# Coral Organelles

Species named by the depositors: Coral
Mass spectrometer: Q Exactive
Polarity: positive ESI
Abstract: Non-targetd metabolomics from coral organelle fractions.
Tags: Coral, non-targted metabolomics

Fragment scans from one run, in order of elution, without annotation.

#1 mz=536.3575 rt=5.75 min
104.0877	7.44
104.1089	100.00
105.1126	5.42
132.1024	38.21
143.0830	3.37
536.3535	74.71

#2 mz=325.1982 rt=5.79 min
105.0742	5.34
137.1283	5.84
140.9849	6.42
145.0989	10.51
147.0945	5.92
153.0585	27.61
154.0557	6.17
163.0394	6.67
177.0850	6.67
181.0563	8.59
181.1219	12.93
185.0513	7.17
191.1019	13.51
192.0459	5.00
192.1078	7.17
209.1153	100.00
210.1214	14.34
237.1110	32.35
238.1067	4.59
241.0865	4.42
251.1116	7.76
271.1602	4.92
323.0981	4.59

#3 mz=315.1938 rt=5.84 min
129.0687	3.56
145.0634	5.82
147.0795	5.08
157.0612	5.08
171.0820	7.42
173.0944	3.84
187.1111	100.00
188.1153	9.64
199.1120	12.26
209.1331	4.68
213.1255	13.73
214.1336	4.16
227.1405	10.97
315.1972	8.98

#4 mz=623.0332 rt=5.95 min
125.9898	3.90
247.9281	3.09
248.9771	3.04
267.9380	3.66
269.9334	3.54
287.9452	5.39
289.9415	7.91
290.9254	3.90
311.9427	3.57
329.9563	6.08
331.9500	15.45
333.9437	5.45
349.9591	3.08
351.9596	9.91
352.9390	4.42
353.9536	5.09
373.9625	4.04
391.9679	4.42
393.9685	27.71
395.9606	4.05
411.9787	3.94
413.9734	16.76
415.9696	14.38
455.9826	20.73
457.9789	6.44
475.9924	18.61
477.9868	34.53
478.9886	5.23
540.0047	100.00
541.0051	12.34
558.0161	34.49
559.0160	4.35
623.0307	80.31

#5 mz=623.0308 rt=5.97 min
125.9917	3.27
269.9355	3.47
274.9305	3.99
287.9475	3.61
289.9421	7.01
290.9282	4.71
291.9359	4.44
309.9522	3.40
311.9474	3.39
331.9549	12.39
333.9497	4.81
351.9597	8.21
353.9558	4.44
393.9692	19.18
395.9666	4.77
413.9770	13.99
415.9716	12.01
416.9673	3.24
455.9883	19.23
457.9854	6.07
475.9935	22.80
477.9901	37.03
478.9887	6.81
540.0059	100.00
541.0079	9.80
558.0169	31.29
559.0230	4.78
623.0330	91.74

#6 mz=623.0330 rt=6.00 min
125.9914	3.47
269.9341	5.07
289.9412	5.90
290.9290	5.16
291.9383	5.10
331.9538	8.98
351.9606	8.59
353.9550	3.80
371.9643	3.57
373.9643	5.07
393.9689	21.10
413.9762	16.95
415.9701	12.43
455.9873	18.09
457.9827	5.81
475.9935	20.58
477.9880	42.27
478.9820	4.12
540.0060	100.00
541.0081	10.31
558.0160	34.51
559.0234	4.78
623.0325	97.51

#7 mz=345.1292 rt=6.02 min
148.9918	6.32
149.0239	100.00
150.0293	14.75
245.0813	15.72
303.0851	93.12
304.0918	14.06
345.1303	25.29

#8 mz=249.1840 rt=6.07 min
104.9684	5.65
124.0904	5.21
137.0328	5.30
137.0582	26.49
138.0617	13.38
149.0791	5.82
151.0212	4.61
153.1217	5.04
160.9184	5.82
175.1053	4.61
193.1219	100.00
194.1241	15.30
249.1853	26.86

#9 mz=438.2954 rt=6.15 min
98.9859	5.77
142.0249	3.25
155.0082	13.38
266.2842	100.00
267.2877	18.92
284.2961	25.93
285.2953	3.50
364.2690	3.33

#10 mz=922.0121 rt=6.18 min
223.0924	5.69
239.0963	5.36
303.0694	6.27
303.2337	5.27
325.1433	4.43
554.2513	5.94
573.1531	5.61
612.2183	4.60
655.0861	6.86
677.9853	6.36
694.3759	6.61
795.1918	4.43
922.0103	100.00

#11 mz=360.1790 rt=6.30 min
98.9731	4.22
105.0122	10.63
105.0329	77.39
106.0355	4.22
145.0420	5.40
163.0762	100.00
164.0768	10.48
216.0373	4.22
251.9429	5.08
255.9273	5.79
357.2575	4.85

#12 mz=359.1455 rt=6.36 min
149.0239	17.44
150.0246	1.18
151.0252	0.69
155.0637	0.69
215.0109	0.60
240.9994	1.02
245.0795	1.42
247.0228	0.61
271.0841	1.56
272.0846	0.69
297.0632	1.76
298.0745	0.55
303.0837	18.13
304.0876	4.72
305.0874	0.63
355.0663	0.80
359.1451	100.00

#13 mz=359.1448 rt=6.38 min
105.0365	0.89
121.0291	1.19
149.0248	15.39
150.0267	2.67
151.0284	1.06
155.0678	0.76
163.0730	0.84
171.0060	0.68
245.0757	2.02
247.0219	1.40
271.0839	1.36
279.0475	0.72
297.0682	1.71
303.0832	21.24
304.0896	1.59
359.1448	100.00

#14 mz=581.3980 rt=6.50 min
121.1005	7.39
124.9994	6.26
133.0996	4.17
135.0779	6.78
135.1190	3.89
145.1043	10.68
149.0989	4.50
151.0684	4.41
157.0996	5.62
158.1087	6.06
163.1102	5.22
165.0907	8.75
169.1005	5.62
170.1031	4.29
171.1156	9.55
183.1116	9.79
184.0722	100.00
185.0739	4.05
187.1449	4.33
195.1310	5.18
199.1490	4.33
206.1038	4.57
207.1338	3.93
209.1322	5.86
221.1346	5.14
221.1538	5.58
225.1603	6.30
233.1306	4.17
234.1416	4.17
235.1530	5.70
260.1504	6.82
263.1855	4.65
299.1791	7.06
301.0966	4.09
301.1384	14.97
581.3907	5.62

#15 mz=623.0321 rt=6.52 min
125.9934	5.64
269.9361	3.46
287.9483	3.50
289.9379	6.28
290.9259	3.57
329.9540	3.47
331.9520	15.50
351.9577	9.04
353.9506	4.59
373.9637	4.44
393.9716	23.80
413.9749	17.17
415.9738	14.82
416.9621	3.55
455.9849	19.19
457.9807	8.85
475.9931	24.73
477.9878	38.26
478.9791	5.55
540.0062	100.00
541.0084	11.84
558.0136	32.23
559.0228	5.37
623.0314	88.40

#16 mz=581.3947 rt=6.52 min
102.0914	3.66
105.0679	3.85
121.1029	4.48
125.0040	5.87
156.0713	3.53
157.0973	3.41
165.0880	4.04
169.1024	5.36
170.1068	4.29
183.1108	9.28
184.0723	100.00
185.0712	3.79
189.1204	3.60
193.1026	5.87
195.0857	4.04
201.1302	3.41
207.1179	6.31
210.1383	7.01
221.1456	5.94
223.1139	4.42
233.1304	3.85
237.1087	3.85
237.1586	4.93
247.1375	5.24
248.1528	5.49
252.1767	3.47
253.1584	4.17
254.1765	4.42
255.1752	4.42
272.1277	4.10
301.1395	25.56
301.1967	4.99
309.1847	3.73
327.1402	4.10
411.2695	4.10
489.3313	12.31

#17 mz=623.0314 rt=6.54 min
125.9914	4.87
247.9313	3.42
269.9345	5.75
274.9309	4.16
287.9469	7.03
289.9421	7.54
290.9253	4.78
291.9369	5.00
311.9470	4.02
329.9569	4.31
331.9536	12.00
333.9488	4.28
351.9606	9.88
352.9435	4.97
353.9565	5.13
373.9640	4.72
393.9689	22.28
395.9677	3.93
413.9742	13.66
415.9703	12.80
455.9853	21.13
456.9875	3.39
457.9818	7.86
475.9925	25.13
477.9898	39.78
478.9892	4.69
540.0058	100.00
541.0077	11.77
558.0161	35.39
559.0200	4.19
623.0308	77.02

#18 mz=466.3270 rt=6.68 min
138.9960	6.52
155.0096	15.58
201.0591	6.14
210.8977	5.00
294.2609	6.99
294.3113	100.00
295.3206	9.35
312.2831	6.33
312.3206	19.92
313.3056	5.38
458.7894	5.67

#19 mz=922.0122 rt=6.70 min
104.1049	5.17
184.0672	6.69
254.1516	4.49
301.1403	24.05
302.1546	6.10
365.0298	4.66
483.3066	5.17
554.1335	4.66
789.9672	6.27
862.5378	4.83
903.6323	5.17
922.0086	100.00

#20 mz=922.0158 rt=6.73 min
184.0696	5.61
253.1049	5.61
301.0902	5.61
301.1375	46.24
334.9662	5.40
352.2368	5.51
442.8600	5.91
628.3173	5.40
719.2236	6.11
774.3848	6.21
922.0156	100.00

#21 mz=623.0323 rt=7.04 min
248.9772	3.19
269.9355	3.83
274.9308	3.54
289.9421	7.01
290.9274	3.18
291.9350	4.26
292.9223	3.24
311.9466	3.32
329.9593	3.95
331.9554	10.41
333.9492	3.30
351.9581	7.45
353.9565	3.41
373.9649	4.41
393.9713	21.35
395.9629	4.06
413.9771	11.79
415.9710	12.19
455.9869	16.44
457.9854	5.81
475.9937	18.49
477.9879	42.08
478.9807	5.35
540.0062	87.17
541.0067	13.80
558.0162	31.38
559.0173	4.55
623.0322	100.00

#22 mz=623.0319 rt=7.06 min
125.9904	3.91
204.9716	3.68
247.9363	3.03
248.9784	3.71
269.9372	6.80
274.9333	3.97
287.9478	4.14
289.9415	8.50
290.9269	4.76
291.9381	4.48
311.9464	4.14
331.9522	13.86
333.9476	4.37
349.9643	3.13
351.9582	8.90
352.9420	4.00
353.9544	4.65
391.9705	4.02
393.9673	25.98
395.9668	8.16
411.9839	3.70
413.9744	14.86
415.9722	12.99
455.9881	18.12
457.9836	8.80
475.9913	24.15
477.9888	35.41
478.9907	5.27
494.0016	3.37
540.0051	100.00
541.0093	12.97
558.0164	29.66
559.0181	4.49
602.0222	3.56
623.0314	78.04

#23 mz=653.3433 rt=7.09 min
113.0302	7.79
121.1000	7.90
129.0742	8.00
149.1340	6.45
157.1011	6.65
171.1206	7.38
184.0747	42.50
194.0399	7.07
209.0914	7.17
231.1246	11.54
246.1417	6.13
251.0996	9.88
257.1344	9.77
260.1538	8.42
263.1382	7.48
287.1511	8.00
339.1779	8.84
345.1770	6.76
365.1326	12.57
369.2028	11.64
374.2204	6.86
501.2440	6.34
519.6155	5.93
531.3234	14.55
542.2523	7.48
544.2614	7.48
557.2878	8.11
561.2733	6.86
575.3101	44.29
576.3091	14.97
591.3467	6.13
593.3248	29.32
594.3352	11.02
610.3586	7.79
635.3380	27.66
653.3448	100.00

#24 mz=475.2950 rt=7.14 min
251.0459	100.00
252.0503	13.50
253.0468	3.42
307.0452	3.14
307.1084	77.59
308.1134	13.39
363.1700	62.99
364.1760	10.41
419.2293	3.71

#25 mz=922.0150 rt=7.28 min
137.0595	6.32
170.0185	6.52
184.0691	9.14
198.8624	7.33
209.1407	7.63
224.8931	7.23
242.9265	8.23
249.1728	5.42
299.9927	5.82
301.1375	7.43
353.2715	10.24
424.2233	5.32
521.2935	6.32
675.4133	5.32
840.4385	6.12
922.0107	100.00

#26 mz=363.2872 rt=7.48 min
107.0866	4.16
109.0621	4.96
113.0401	3.32
119.0902	3.57
123.0834	17.88
124.9997	3.22
135.0625	4.41
135.0873	3.12
147.1211	3.67
165.1606	6.99
179.1416	100.00
180.1461	15.52
193.1637	7.48
233.9856	3.27
236.0479	4.16
307.2228	7.78
321.2289	3.12
331.2622	6.20
363.2896	8.72

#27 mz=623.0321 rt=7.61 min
125.9911	3.06
248.9782	3.96
269.9379	4.09
287.9490	6.18
289.9427	8.78
290.9286	5.08
291.9397	5.86
311.9442	3.90
329.9539	4.58
331.9532	17.72
333.9473	4.97
349.9645	4.21
351.9585	9.16
352.9450	3.84
353.9524	5.61
373.9613	4.19
391.9725	3.57
393.9706	25.07
395.9660	3.89
411.9830	3.67
413.9791	13.06
415.9731	14.26
416.9611	4.24
455.9869	23.94
456.9893	3.32
457.9825	7.92
475.9934	21.44
476.9995	3.83
477.9882	36.38
478.9814	4.48
540.0065	100.00
541.0076	11.86
558.0179	32.39
559.0218	5.26
623.0327	91.98

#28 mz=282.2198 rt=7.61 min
95.0875	3.14
134.0957	60.45
135.0988	4.63
201.0776	2.52
210.1273	11.34
211.1351	20.47
212.1468	2.25
228.8890	2.38
282.2202	100.00

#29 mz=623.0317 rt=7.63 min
125.9907	4.86
204.9731	3.46
247.9313	3.51
248.9776	3.83
267.9382	3.20
269.9362	5.49
287.9464	6.52
289.9431	6.78
290.9263	3.25
291.9368	6.79
309.9507	3.19
311.9445	6.22
329.9587	5.48
331.9526	15.21
333.9496	5.84
336.9459	3.37
351.9575	9.93
352.9461	3.77
353.9530	5.01
373.9630	4.73
391.9733	3.07
393.9698	21.45
395.9645	5.77
411.9783	3.49
413.9753	14.67
415.9726	10.85
416.9671	3.01
455.9866	22.91
457.9846	7.17
475.9920	22.88
477.9886	40.91
478.9815	6.55
540.0059	100.00
541.0061	12.25
558.0181	35.23
623.0312	78.23

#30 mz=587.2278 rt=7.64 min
118.8794	4.81
131.0817	5.63
172.0353	5.09
189.1095	4.81
230.8773	6.81
238.9710	5.99
274.9931	5.45
276.1905	5.18
285.2437	5.27
448.3565	5.09
455.2236	10.53
456.2296	8.36
483.2104	25.71
484.2180	15.89
486.2093	11.08
487.2145	5.63
499.2198	7.09
500.2096	5.99
511.2041	11.17
511.2388	14.53
512.2023	18.16
512.2724	5.54
513.1956	10.17
515.2249	5.81
527.2148	26.07
528.2089	6.09
543.2411	13.35
544.2369	7.72
545.2322	8.90
558.0214	5.91
565.3396	5.36
587.2289	100.00

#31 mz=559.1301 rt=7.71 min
111.0843	21.26
136.1075	21.26
209.0200	26.77
216.1098	26.77
223.0662	86.21
224.0661	25.99
225.0573	44.10
226.0491	55.10
227.0442	83.05
228.0392	76.39
230.0395	24.81
242.8535	38.98
280.2207	23.23
283.0336	33.07
285.0093	36.61
286.0112	25.59
287.0117	52.36
288.0149	29.53
301.0623	94.86
301.2071	66.53
303.0511	22.83
304.0284	27.55
355.0751	27.95
356.0782	36.21
357.0699	100.00
358.0307	32.67
358.0578	52.36
378.1276	22.05

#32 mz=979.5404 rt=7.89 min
331.2253	1.34
332.2273	1.05
347.0957	0.81
359.2566	1.00
360.2644	0.76
405.1371	1.15
515.2645	1.39
543.2934	0.52
677.2265	0.69
677.3140	9.77
678.3197	4.00
679.3287	0.61
705.3442	6.85
706.3511	2.78
707.3507	0.70
817.4828	1.62
818.4874	1.18
979.5410	100.00

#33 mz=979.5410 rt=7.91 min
134.0966	0.58
145.0481	0.63
160.1218	0.57
161.1301	0.65
169.1003	0.58
197.1312	0.62
211.1427	0.66
215.1749	0.60
239.1772	0.89
268.2162	0.64
285.2184	0.57
331.2281	1.31
332.2321	0.98
333.2326	0.58
347.0954	1.29
359.2585	1.04
365.1035	0.67
405.1362	1.97
515.2603	1.07
543.2916	1.62
544.2833	0.66
677.2055	0.82
677.3151	13.87
678.3148	3.73
679.3306	1.78
680.3314	0.58
705.2384	0.59
705.3444	9.75
706.3528	4.10
707.3538	1.86
817.5002	2.05
818.4894	1.68
819.4839	0.96
979.5408	100.00

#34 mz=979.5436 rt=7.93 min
129.0701	2.67
145.0501	3.43
159.1202	2.59
173.0934	3.30
254.1556	3.66
331.2177	2.72
332.2366	2.45
333.1927	2.90
363.0911	2.54
405.1348	6.02
445.3728	2.85
559.1284	2.50
677.3158	17.83
700.1772	2.90
705.3455	11.95
705.4051	3.03
706.3407	2.36
818.4890	5.84
979.5455	100.00

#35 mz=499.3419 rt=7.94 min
220.2081	6.00
244.1534	4.24
253.2015	4.64
264.8944	5.68
267.1353	7.20
268.2079	6.23
285.1520	11.35
313.1432	35.89
314.1516	7.20
341.2073	14.87
342.2124	13.83
369.2068	69.14
385.1049	4.71
397.2710	25.98
425.2698	100.00
426.2705	21.18
427.2670	6.63
443.2796	97.85
444.2846	25.59

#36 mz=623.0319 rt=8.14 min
125.9923	3.89
245.9378	4.77
247.9295	3.26
269.9337	4.47
274.9308	5.40
287.9455	5.24
289.9437	8.44
290.9287	4.24
291.9393	6.02
309.9492	3.30
311.9446	4.71
329.9607	3.83
331.9521	15.32
351.9559	12.60
353.9576	6.75
373.9638	3.12
391.9709	3.92
393.9689	21.22
395.9651	5.10
411.9767	3.04
413.9764	15.92
415.9738	19.61
416.9643	3.08
455.9868	20.30
457.9808	7.41
475.9954	28.92
476.9966	3.35
477.9879	34.70
478.9850	4.83
540.0051	100.00
541.0065	9.23
558.0143	31.01
559.0162	3.89
602.0264	3.12
623.0327	91.99

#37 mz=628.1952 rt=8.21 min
167.0561	24.61
207.0310	4.37
223.0646	76.07
224.0648	23.12
225.0437	51.46
226.0432	8.53
227.0353	7.86
239.0913	3.70
266.9986	9.03
268.9755	7.22
281.0520	12.38
285.0091	91.94
286.0086	22.28
287.0057	9.52
297.0825	6.12
299.0603	80.47
300.0613	23.41
301.0544	19.17
303.0203	10.92
305.0225	3.23
341.0154	7.22
343.0025	3.20
355.0049	3.03
355.0695	100.00
356.0686	39.72
357.0669	24.52
358.0700	4.92
359.0253	54.25
360.0276	13.66
361.0271	6.64
362.0326	3.58
371.1009	13.57
372.1002	5.30
373.0789	6.79
374.0914	4.19
429.0899	5.62

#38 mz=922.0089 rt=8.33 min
222.2316	5.87
292.2199	4.75
406.0776	5.01
465.2646	4.66
565.9755	4.92
790.0000	10.71
922.0093	100.00

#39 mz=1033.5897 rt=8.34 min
105.0688	2.24
124.0733	2.17
131.0425	2.40
133.0962	2.11
159.1182	2.84
184.1213	3.23
187.1448	3.36
197.1347	1.98
201.1270	2.33
201.1611	2.04
203.0457	2.24
225.1076	1.92
226.1646	1.95
284.8044	2.97
311.2350	2.65
359.2638	4.44
360.2578	4.67
361.2623	3.20
365.1007	2.04
367.1659	1.85
385.2685	3.07
389.2256	2.11
397.2402	2.04
418.7319	2.01
444.7152	1.85
705.3474	10.55
706.3599	3.13
731.2985	3.26
731.3611	16.39
732.3704	5.11
733.3487	2.43
793.4742	3.42
826.0623	1.89
871.5496	3.23
872.5285	2.43
1033.5879	100.00

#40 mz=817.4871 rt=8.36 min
161.1319	1.00
185.0419	0.81
243.0825	4.10
331.2214	0.82
359.2564	1.05
515.2606	25.85
516.2629	7.51
517.2698	1.63
521.3060	0.78
543.2912	20.83
544.2959	6.17
545.2914	1.31
817.4868	100.00
